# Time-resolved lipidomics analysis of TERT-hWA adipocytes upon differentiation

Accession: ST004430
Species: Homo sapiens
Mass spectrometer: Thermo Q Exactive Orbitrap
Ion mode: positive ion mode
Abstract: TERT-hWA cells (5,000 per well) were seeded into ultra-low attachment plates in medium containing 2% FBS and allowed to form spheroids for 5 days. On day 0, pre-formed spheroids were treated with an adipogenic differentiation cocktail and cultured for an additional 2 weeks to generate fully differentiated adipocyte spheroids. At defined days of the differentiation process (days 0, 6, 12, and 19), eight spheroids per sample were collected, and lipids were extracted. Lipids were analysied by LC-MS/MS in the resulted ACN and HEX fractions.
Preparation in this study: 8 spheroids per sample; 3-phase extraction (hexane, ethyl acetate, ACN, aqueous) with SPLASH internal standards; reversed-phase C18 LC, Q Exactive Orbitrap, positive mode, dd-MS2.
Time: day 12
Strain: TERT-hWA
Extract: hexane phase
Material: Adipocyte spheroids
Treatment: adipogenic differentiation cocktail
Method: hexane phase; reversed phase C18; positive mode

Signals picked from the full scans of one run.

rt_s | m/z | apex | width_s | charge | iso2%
563 | 443.3349 | 2.6e4 | 35 | - | -
563 | 282.1918 | 2.2e4 | 44 | - | -
565 | 318.2279 | 3.3e4 | 70 | - | -
565 | 468.8909 | 3.1e4 | 75 | - | -
565 | 265.1803 | 3.0e4 | 108 | - | -
565 | 507.8599 | 2.7e4 | 65 | - | -
565 | 808.7530 | 2.6e4 | 75 | - | -
568 | 371.8852 | 3.3e4 | 152 | - | -
568 | 282.2282 | 3.1e4 | 27 | - | -
568 | 253.1423 | 2.8e4 | 100 | - | -
568 | 284.9937 | 2.3e4 | 62 | - | -
571 | 255.0591 | 2.3e5 | 186 | - | -
571 | 313.1622 | 2.9e4 | 111 | - | -
574 | 310.9133 | 3.8e4 | 253 | - | -
574 | 274.1717 | 3.0e4 | 27 | - | -
576 | 563.8223 | 3.9e4 | 277 | - | -
576 | 288.2537 | 2.3e4 | 24 | - | -
576 | 260.1496 | 2.3e4 | 32 | - | -
579 | 294.2281 | 2.6e4 | 13 | - | -
579 | 460.7838 | 2.4e4 | 29 | - | -
579 | 368.2648 | 2.4e4 | 27 | - | -
582 | 433.3655 | 3.1e4 | 21 | - | -
582 | 266.1392 | 2.4e4 | 40 | - | -
584 | 351.0997 | 1.2e5 | 278 | - | -
584 | 575.4295 | 3.2e4 | 16 | - | -
587 | 539.4083 | 2.1e5 | 37 | 1 | -
587 | 271.0331 | 7.4e4 | 173 | - | -
587 | 555.3822 | 5.8e4 | 40 | 1 | -
587 | 383.3315 | 3.7e4 | 13 | - | -
587 | 367.3002 | 2.9e4 | 13 | - | -
587 | 886.7701 | 2.8e4 | 98 | - | -
589 | 385.3472 | 1.2e5 | 16 | - | -
589 | 606.5103 | 4.1e4 | 11 | - | -
589 | 283.1757 | 2.7e4 | 24 | - | -
592 | 309.2039 | 5.9e4 | 240 | - | -
592 | 709.8261 | 4.1e4 | 192 | - | -
592 | 611.4660 | 3.9e4 | 24 | - | -
592 | 270.9780 | 3.0e4 | 157 | - | -
595 | 517.4263 | 2.0e5 | 37 | 1 | -
595 | 562.4842 | 1.7e5 | 34 | 1 | -
595 | 601.4448 | 7.2e4 | 24 | - | -
595 | 460.4733 | 5.7e4 | 19 | - | -
595 | 447.3806 | 3.3e4 | 13 | - | -
595 | 703.5485 | 3.3e4 | 16 | - | -
595 | 284.2225 | 2.6e4 | 32 | - | -
597 | 692.4814 | 1.4e5 | 11 | 1 | -
597 | 596.4897 | 1.2e5 | 19 | 1 | -
597 | 580.4948 | 8.7e4 | 13 | - | -
597 | 624.5213 | 5.1e4 | 16 | - | -
597 | 251.1640 | 3.9e4 | 245 | - | -
597 | 360.3631 | 3.5e4 | 16 | - | -
597 | 617.4185 | 3.3e4 | 11 | - | -
597 | 391.1079 | 2.7e4 | 45 | - | -
597 | 640.8335 | 2.3e4 | 13 | - | -
600 | 1070.6523 | 2.5e5 | 11 | - | -
600 | 513.3012 | 1.6e5 | 8 | - | -
600 | 647.4236 | 9.5e4 | 24 | 1 | -
600 | 669.4047 | 3.7e4 | 11 | - | -
600 | 385.2354 | 3.1e4 | 59 | - | -
600 | 271.2271 | 3.0e4 | 45 | - | -
600 | 252.9975 | 2.9e4 | 75 | - | -
600 | 313.2356 | 2.4e4 | 35 | - | -
600 | 265.1424 | 2.4e4 | 24 | - | -
603 | 998.2905 | 1.4e5 | 11 | 1 | 77
603 | 661.4809 | 8.1e4 | 11 | - | -
603 | 542.5152 | 4.0e4 | 32 | - | -
603 | 520.4397 | 3.4e4 | 32 | - | -
603 | 544.8939 | 2.3e4 | 29 | - | -
605 | 713.5338 | 7.1e4 | 22 | - | -
605 | 896.7987 | 4.3e4 | 171 | - | -
605 | 317.3054 | 3.1e4 | 40 | - | -
605 | 682.5640 | 2.9e4 | 24 | - | -
608 | 808.5522 | 1.7e5 | 16 | 1 | -
608 | 317.1154 | 9.4e4 | 173 | - | -
608 | 350.9876 | 3.8e4 | 146 | - | -
608 | 348.9906 | 3.7e4 | 149 | - | -
608 | 786.5383 | 3.0e4 | 11 | - | -
608 | 364.3061 | 2.3e4 | 21 | - | -
611 | 554.5630 | 2.0e5 | 19 | 1 | -
611 | 531.4866 | 1.9e5 | 16 | 1 | -
611 | 836.5833 | 9.4e4 | 22 | 1 | -
611 | 569.3997 | 7.6e4 | 35 | - | -
611 | 336.1290 | 6.3e4 | 283 | - | -
611 | 349.0606 | 3.0e4 | 130 | - | -
611 | 777.8134 | 2.9e4 | 92 | - | -
611 | 304.2123 | 2.6e4 | 40 | - | -
614 | 588.4058 | 2.6e5 | 14 | 1 | -
614 | 319.2246 | 4.4e4 | 130 | - | -
614 | 687.5188 | 2.5e4 | 16 | - | -
616 | 553.4237 | 3.6e5 | 35 | 1 | 11
616 | 736.6096 | 6.8e4 | 27 | 1 | -
616 | 257.1362 | 5.4e4 | 291 | - | -
616 | 684.8041 | 5.2e4 | 283 | - | -
616 | 406.3295 | 4.0e4 | 173 | - | -
616 | 622.5050 | 3.8e4 | 14 | - | -
616 | 557.4459 | 3.4e4 | 168 | - | -
616 | 563.3707 | 2.8e4 | 30 | - | -
619 | 376.3960 | 3.7e5 | 11 | 1 | -
619 | 393.3156 | 3.7e5 | 14 | - | -
619 | 576.4996 | 2.8e5 | 32 | 1 | -
619 | 337.2529 | 1.0e5 | 11 | - | -
619 | 635.4446 | 1.0e5 | 11 | - | -
619 | 519.4394 | 5.7e4 | 43 | - | -
619 | 514.4837 | 4.5e4 | 43 | - | -
619 | 338.2550 | 4.5e4 | 16 | - | -
619 | 263.0820 | 4.4e4 | 144 | - | -
619 | 269.1364 | 3.8e4 | 179 | - | -
619 | 429.2616 | 3.7e4 | 176 | - | -
619 | 285.1313 | 3.2e4 | 37 | - | -
619 | 541.4509 | 2.9e4 | 59 | - | -
619 | 358.3320 | 2.9e4 | 19 | - | -
619 | 409.2338 | 2.7e4 | 27 | - | -
619 | 337.2353 | 2.7e4 | 105 | - | -
619 | 472.4372 | 2.7e4 | 14 | - | -
619 | 444.4054 | 2.6e4 | 37 | - | -
622 | 518.4577 | 1.2e5 | 16 | 1 | -
622 | 408.3113 | 3.6e4 | 160 | - | -
622 | 366.2642 | 3.2e4 | 27 | - | -
622 | 311.1470 | 3.1e4 | 103 | - | -
622 | 301.1620 | 2.7e4 | 19 | - | -
624 | 492.4423 | 2.9e5 | 11 | 1 | -
624 | 369.3520 | 2.8e5 | 13 | 1 | -
624 | 497.3974 | 2.7e5 | 13 | 1 | -
624 | 490.4265 | 2.2e5 | 16 | 1 | -
624 | 637.4818 | 1.8e5 | 11 | - | -
624 | 632.5260 | 1.7e5 | 11 | - | -
624 | 520.4739 | 7.5e4 | 11 | - | -
624 | 260.1860 | 5.8e4 | 291 | - | -
624 | 696.5783 | 5.3e4 | 11 | - | -
624 | 545.4583 | 4.9e4 | 22 | - | -
624 | 431.9183 | 4.8e4 | 285 | - | -
624 | 562.5413 | 4.0e4 | 13 | - | -
624 | 479.3938 | 3.3e4 | 19 | - | -
627 | 717.4521 | 8.0e4 | 11 | - | -
627 | 590.5152 | 5.7e4 | 11 | - | -
627 | 780.6351 | 4.4e4 | 13 | - | -
627 | 414.3131 | 4.4e4 | 208 | - | -
627 | 271.1156 | 4.1e4 | 176 | - | -
627 | 380.2801 | 3.6e4 | 179 | - | -
627 | 267.1207 | 3.5e4 | 165 | - | -
627 | 313.1620 | 3.0e4 | 24 | - | -
630 | 533.4536 | 7.4e4 | 22 | - | -
630 | 556.5300 | 6.4e4 | 13 | - | -
630 | 425.2155 | 6.3e4 | 286 | - | -
630 | 528.4991 | 5.6e4 | 54 | - | -
630 | 411.1725 | 4.3e4 | 240 | - | -
630 | 422.3849 | 3.1e4 | 35 | - | -
632 | 547.4718 | 2.5e5 | 13 | 1 | -
632 | 311.2574 | 2.4e5 | 21 | - | -
632 | 585.4486 | 1.2e5 | 19 | - | -
632 | 285.2424 | 5.3e4 | 65 | - | -
632 | 571.4611 | 5.0e4 | 291 | - | -
632 | 268.1757 | 4.5e4 | 291 | - | -
632 | 651.8677 | 4.1e4 | 210 | - | -
632 | 331.2232 | 4.1e4 | 248 | - | -
632 | 631.8097 | 4.0e4 | 197 | - | -
635 | 580.4941 | 1.7e5 | 19 | - | -
635 | 604.3814 | 1.1e5 | 11 | - | -
635 | 393.2878 | 6.1e4 | 57 | - | -
635 | 578.3739 | 6.0e4 | 16 | - | -
638 | 745.4909 | 3.6e5 | 16 | 1 | -
638 | 663.5295 | 2.9e5 | 11 | - | -
638 | 750.5237 | 2.9e5 | 19 | 1 | 28
638 | 680.5581 | 2.7e5 | 11 | - | -
638 | 708.5629 | 1.9e5 | 19 | - | -
638 | 777.5686 | 1.6e5 | 16 | - | -
638 | 889.3960 | 1.5e5 | 13 | - | -
638 | 707.4922 | 1.4e5 | 13 | - | -
638 | 551.2998 | 1.3e5 | 13 | - | -
638 | 648.4275 | 1.1e5 | 11 | - | -
638 | 521.4565 | 7.7e4 | 19 | - | -
638 | 572.4878 | 6.5e4 | 24 | - | -
638 | 267.1580 | 5.4e4 | 374 | - | -
638 | 272.9447 | 5.0e4 | 398 | - | -
638 | 257.1905 | 5.0e4 | 302 | - | -
638 | 253.2162 | 4.8e4 | 248 | - | -
641 | 819.5304 | 3.1e5 | 22 | 1 | -
641 | 607.3906 | 2.6e5 | 13 | - | -
641 | 743.3915 | 2.6e5 | 11 | 1 | 45
641 | 821.4101 | 2.3e5 | 11 | 1 | -
641 | 721.5080 | 2.1e5 | 16 | - | -
641 | 784.5248 | 1.9e5 | 13 | 1 | -
641 | 796.5629 | 1.7e5 | 19 | 1 | -
641 | 685.3740 | 1.6e5 | 16 | - | -
641 | 796.5267 | 1.6e5 | 16 | - | -
641 | 709.5662 | 1.4e5 | 19 | - | -
641 | 706.4947 | 1.2e5 | 13 | - | -
641 | 685.3865 | 1.0e5 | 13 | - | -
641 | 957.3844 | 9.3e4 | 13 | - | -
641 | 749.5388 | 8.3e4 | 16 | - | -
641 | 283.2262 | 6.6e4 | 86 | - | -
641 | 270.9779 | 6.2e4 | 172 | - | -
641 | 514.8764 | 5.1e4 | 309 | - | -
641 | 260.1494 | 4.2e4 | 35 | - | -
643 | 1075.7118 | 1.7e5 | 24 | 1 | 33
643 | 708.4277 | 1.3e5 | 16 | - | -
643 | 495.2222 | 1.2e5 | 13 | - | -
643 | 811.3827 | 8.6e4 | 13 | - | -
643 | 974.8092 | 6.0e4 | 27 | - | -
643 | 439.8723 | 4.7e4 | 190 | - | -
